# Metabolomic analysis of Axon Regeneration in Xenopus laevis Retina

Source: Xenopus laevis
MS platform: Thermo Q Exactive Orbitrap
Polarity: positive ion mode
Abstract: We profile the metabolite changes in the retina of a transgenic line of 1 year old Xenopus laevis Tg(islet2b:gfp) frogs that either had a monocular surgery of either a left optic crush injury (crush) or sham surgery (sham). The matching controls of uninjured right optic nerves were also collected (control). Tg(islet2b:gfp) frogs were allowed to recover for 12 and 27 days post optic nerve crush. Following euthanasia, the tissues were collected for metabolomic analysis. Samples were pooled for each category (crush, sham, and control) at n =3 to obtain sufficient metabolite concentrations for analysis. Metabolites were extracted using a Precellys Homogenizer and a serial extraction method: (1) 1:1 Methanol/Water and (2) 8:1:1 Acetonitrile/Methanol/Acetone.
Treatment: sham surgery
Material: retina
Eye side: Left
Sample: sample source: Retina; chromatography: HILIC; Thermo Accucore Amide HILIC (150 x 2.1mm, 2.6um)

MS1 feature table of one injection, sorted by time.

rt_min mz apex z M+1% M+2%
14.44 228.232 2.9e5 - - -
14.44 631.299 2.9e5 - - -
14.44 328.232 2.9e5 - - -
14.44 169.170 2.9e5 - - -
14.44 481.261 2.9e5 - - -
14.44 271.151 2.9e5 - - -
14.44 87.092 2.9e5 - - -
14.44 497.234 2.9e5 - - -
14.44 188.164 2.9e5 - - -
14.44 120.081 2.8e5 - - -
14.44 425.286 2.8e5 - - -
14.44 193.181 2.8e5 - - -
14.44 205.191 2.8e5 - - -
14.44 242.247 2.7e5 - - -
14.44 136.112 2.7e5 - - -
14.44 75.094 2.6e5 - - -
14.44 713.443 2.6e5 1 44 -
14.44 141.102 2.6e5 - - -
14.44 374.341 2.5e5 - - -
14.44 242.925 2.5e5 - - -
14.44 472.362 2.5e5 - - -
14.44 368.351 2.5e5 - - -
14.44 340.320 2.5e5 - - -
14.44 277.104 2.5e5 - - -
14.44 405.260 2.5e5 - - -
14.44 202.180 2.4e5 - - -
14.44 71.074 2.4e5 - - -
14.44 90.092 2.4e5 - - -
14.44 158.964 2.4e5 - - -
14.44 301.074 2.3e5 - - -
14.44 752.514 2.3e5 1 41 -
14.44 511.084 2.3e5 - - -
14.44 341.265 2.3e5 - - -
14.44 444.331 2.3e5 - - -
14.44 315.177 2.2e5 - - -
14.44 289.140 2.2e5 - - -
14.44 174.148 2.2e5 - - -
14.44 465.260 2.2e5 - - -
14.44 121.974 2.1e5 - - -
14.44 183.149 2.1e5 - - -
14.44 362.925 2.1e5 - - -
14.44 316.320 2.1e5 - - -
14.44 128.143 2.0e5 - - -
14.44 543.247 2.0e5 - - -
14.44 126.128 2.0e5 - - -
14.44 796.540 2.0e5 - - -
14.44 541.261 2.0e5 - - -
14.44 121.016 1.9e5 - - -
14.44 408.244 1.9e5 - - -
14.44 117.102 1.9e5 - - -
14.44 178.122 1.9e5 - - -
14.44 173.078 1.9e5 - - -
14.44 310.273 1.9e5 - - -
14.44 329.192 1.9e5 - - -
14.44 476.305 1.9e5 - - -
14.44 527.273 1.8e5 - - -
14.44 106.086 1.8e5 - - -
14.44 157.170 1.8e5 - - -
14.44 380.213 1.7e5 - - -
14.44 356.315 1.7e5 - - -
14.44 140.068 1.7e5 - - -
14.44 347.182 1.7e5 - - -
14.44 375.161 1.7e5 - - -
14.44 227.125 1.7e5 - - -
14.44 355.281 1.7e5 - - -
14.44 278.232 1.7e5 - - -
14.44 196.144 1.7e5 - - -
14.44 285.327 1.7e5 - - -
14.44 245.135 1.7e5 - - -
14.44 705.132 1.7e5 - - -
14.44 516.388 1.6e5 - - -
14.44 231.120 1.6e5 - - -
14.44 85.076 1.6e5 - - -
14.44 195.122 1.6e5 - - -
14.44 169.133 1.6e5 - - -
14.44 327.250 1.6e5 - - -
14.44 372.258 1.6e5 - - -
14.44 407.049 1.6e5 - - -
14.44 371.239 1.6e5 - - -
14.44 229.141 1.6e5 - - -
14.44 174.185 1.6e5 - - -
14.44 168.113 1.6e5 - - -
14.44 123.092 1.5e5 - - -
14.44 326.253 1.5e5 - - -
14.44 210.133 1.5e5 - - -
14.44 817.470 1.5e5 - - -
14.44 312.362 1.5e5 - - -
14.44 220.205 1.5e5 - - -
14.44 268.263 1.5e5 - - -
14.44 226.012 1.5e5 - - -
14.44 166.107 1.5e5 - - -
14.44 99.092 1.5e5 - - -
14.44 176.143 1.5e5 - - -
14.44 675.325 1.5e5 - - -
14.44 259.151 1.5e5 - - -
14.44 610.370 1.5e5 - - -
14.44 148.133 1.5e5 - - -
14.44 90.977 1.4e5 - - -
14.44 156.174 1.4e5 - - -
14.44 197.164 1.4e5 - - -
